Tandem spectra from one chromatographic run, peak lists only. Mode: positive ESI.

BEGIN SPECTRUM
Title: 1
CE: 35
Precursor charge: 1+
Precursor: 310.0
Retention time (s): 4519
MZ;Intensity
291.8;999
292.7;295
289.3;266
271.3;212
288.3;127
202.2;86
283.7;80
282.7;76
250.8;62
END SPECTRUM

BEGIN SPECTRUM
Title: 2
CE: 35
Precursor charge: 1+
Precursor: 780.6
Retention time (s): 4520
MZ;Intensity
618.2;999
762.5;882
734.8;826
743.8;792
760.2;664
518.4;601
END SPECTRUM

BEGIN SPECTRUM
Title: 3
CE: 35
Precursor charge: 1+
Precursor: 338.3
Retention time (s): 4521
MZ;Intensity
337.9;999
END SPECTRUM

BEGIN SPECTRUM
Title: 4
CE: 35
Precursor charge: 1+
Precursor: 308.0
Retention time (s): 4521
MZ;Intensity
272.7;999
279.8;932
289.8;716
291.0;715
248.7;434
END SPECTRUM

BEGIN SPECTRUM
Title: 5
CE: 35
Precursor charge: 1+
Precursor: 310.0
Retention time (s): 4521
MZ;Intensity
281.7;999
267.9;693
291.8;525
263.8;310
292.7;227
END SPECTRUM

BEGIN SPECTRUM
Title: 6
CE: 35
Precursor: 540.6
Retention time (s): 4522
MZ;Intensity
534.6;999
522.7;31
540.8;28
536.0;22
END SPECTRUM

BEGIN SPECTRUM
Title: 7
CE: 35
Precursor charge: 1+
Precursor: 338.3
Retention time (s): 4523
MZ;Intensity
337.9;999
END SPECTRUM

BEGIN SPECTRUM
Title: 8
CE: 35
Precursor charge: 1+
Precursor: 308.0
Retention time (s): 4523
MZ;Intensity
281.3;999
272.3;916
END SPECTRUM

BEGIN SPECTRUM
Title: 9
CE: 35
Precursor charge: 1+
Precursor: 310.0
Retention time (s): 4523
MZ;Intensity
282.8;999
289.0;276
END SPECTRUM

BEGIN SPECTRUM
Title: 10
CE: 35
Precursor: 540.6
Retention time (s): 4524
MZ;Intensity
534.6;999
522.8;35
540.8;25
END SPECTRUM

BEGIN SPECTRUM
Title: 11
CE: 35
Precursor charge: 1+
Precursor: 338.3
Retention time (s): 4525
MZ;Intensity
337.8;999
END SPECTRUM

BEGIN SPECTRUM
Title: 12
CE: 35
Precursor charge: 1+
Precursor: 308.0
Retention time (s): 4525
MZ;Intensity
289.8;999
256.7;167
279.7;159
266.7;151
221.9;91
122.9;91
272.3;71
END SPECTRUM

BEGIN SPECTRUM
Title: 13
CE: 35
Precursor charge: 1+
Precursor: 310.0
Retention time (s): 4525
MZ;Intensity
281.2;999
289.0;707
251.8;284
250.8;93
291.8;64
END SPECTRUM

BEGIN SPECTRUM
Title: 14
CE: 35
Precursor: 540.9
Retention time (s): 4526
MZ;Intensity
534.7;999
540.9;57
522.7;20
END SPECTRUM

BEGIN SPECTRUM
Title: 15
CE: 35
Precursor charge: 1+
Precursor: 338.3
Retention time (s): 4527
MZ;Intensity
337.9;999
END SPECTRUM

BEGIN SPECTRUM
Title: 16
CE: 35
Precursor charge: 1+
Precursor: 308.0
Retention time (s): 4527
MZ;Intensity
265.7;999
290.7;652
279.7;544
194.9;509
289.7;358
END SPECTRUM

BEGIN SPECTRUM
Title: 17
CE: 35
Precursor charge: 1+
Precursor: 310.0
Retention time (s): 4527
MZ;Intensity
291.8;999
264.1;967
281.8;285
END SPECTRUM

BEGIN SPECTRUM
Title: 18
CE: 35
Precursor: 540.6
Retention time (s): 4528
MZ;Intensity
534.7;999
522.8;40
540.9;21
END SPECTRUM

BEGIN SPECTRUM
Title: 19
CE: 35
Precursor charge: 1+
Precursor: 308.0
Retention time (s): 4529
MZ;Intensity
285.2;999
279.8;734
179.8;416
289.8;322
290.7;284
END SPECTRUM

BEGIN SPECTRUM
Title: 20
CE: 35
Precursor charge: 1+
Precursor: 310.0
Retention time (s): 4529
MZ;Intensity
252.0;999
291.9;860
292.7;384
299.7;160
END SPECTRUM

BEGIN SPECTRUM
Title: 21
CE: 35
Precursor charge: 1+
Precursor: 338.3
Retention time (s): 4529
MZ;Intensity
337.9;999
END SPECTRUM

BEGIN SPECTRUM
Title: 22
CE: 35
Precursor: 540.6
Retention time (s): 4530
MZ;Intensity
534.7;999
522.7;36
540.9;27
END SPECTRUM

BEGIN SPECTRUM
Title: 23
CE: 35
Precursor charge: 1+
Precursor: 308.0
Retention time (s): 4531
MZ;Intensity
290.8;999
304.8;483
172.8;455
290.0;300
279.3;174
END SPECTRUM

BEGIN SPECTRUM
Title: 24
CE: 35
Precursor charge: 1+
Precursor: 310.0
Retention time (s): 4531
MZ;Intensity
300.7;999
291.9;330
288.7;241
283.9;143
END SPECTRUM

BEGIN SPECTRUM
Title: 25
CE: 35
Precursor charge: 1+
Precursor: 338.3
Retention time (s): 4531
MZ;Intensity
337.9;999
END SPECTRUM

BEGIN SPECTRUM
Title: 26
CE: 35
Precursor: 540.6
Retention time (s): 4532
MZ;Intensity
534.6;999
522.7;55
535.9;28
540.8;26
END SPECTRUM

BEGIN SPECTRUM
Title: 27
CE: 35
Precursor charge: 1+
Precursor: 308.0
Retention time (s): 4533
MZ;Intensity
289.7;999
END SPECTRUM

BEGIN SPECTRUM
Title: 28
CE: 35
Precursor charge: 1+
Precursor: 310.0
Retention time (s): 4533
MZ;Intensity
291.9;999
291.2;310
268.2;275
282.7;275
171.9;184
292.9;184
268.9;160
281.8;62
END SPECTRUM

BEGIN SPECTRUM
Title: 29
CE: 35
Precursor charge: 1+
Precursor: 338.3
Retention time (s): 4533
MZ;Intensity
337.8;999
338.8;109
END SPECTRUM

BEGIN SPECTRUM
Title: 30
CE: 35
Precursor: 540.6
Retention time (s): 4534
MZ;Intensity
534.6;999
522.7;39
541.0;24
536.3;22
END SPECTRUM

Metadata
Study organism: Solanum lycopersicum
Acquired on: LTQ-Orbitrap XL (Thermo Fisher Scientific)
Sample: cultivar: Micro-Tom; ecotype: Micro-Tom; tissue: fruit
Data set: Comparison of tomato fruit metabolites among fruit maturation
